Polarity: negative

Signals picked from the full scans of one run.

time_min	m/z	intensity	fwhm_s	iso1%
3.98	385.112	1.7e3	3	-
3.98	223.064	4.1e2	3	15
3.98	205.053	4.1e2	3	-
3.98	386.122	4.1e2	4	24
3.98	853.177	2.0e2	3	-
3.98	247.067	1.7e2	3	-
3.98	549.088	1.2e2	6	-
3.99	755.202	7.0e3	3	32
3.99	609.150	3.3e2	3	31
3.99	808.118	1.9e2	3	63
3.99	854.144	1.6e2	2	-
3.99	1195.248	8.7e1	3	-
4.00	681.241	3.3e2	3	41
4.00	357.137	1.0e2	4	-
4.01	519.190	3.4e2	3	35
4.01	667.193	1.5e2	4	-
4.03	431.196	6.4e2	3	23
4.03	385.189	4.0e2	3	-
4.03	484.106	1.5e2	3	-
4.03	433.210	9.4e1	3	-
4.03	223.137	7.7e1	3	-
4.03	485.114	9.6e1	3	-
4.03	352.105	9.4e1	3	-
4.04	389.128	2.0e2	4	26
4.04	193.055	1.1e2	3	-
4.04	551.176	1.1e2	4	47
4.05	369.086	3.7e2	4	-
4.07	785.210	1.1e2	4	45
4.12	533.172	7.9e1	3	44
4.15	648.162	2.2e2	4	63
4.16	825.253	2.5e2	3	41
4.16	1341.351	2.3e2	4	71
4.18	460.136	1.9e2	3	23
4.18	352.108	1.7e2	3	18
4.19	130.088	2.5e2	3	-
4.19	172.100	1.9e2	3	-
4.19	369.085	1.2e2	3	-
4.19	659.123	1.1e2	6	-
4.20	513.213	1.1e2	4	27
4.21	635.277	1.1e2	3	-
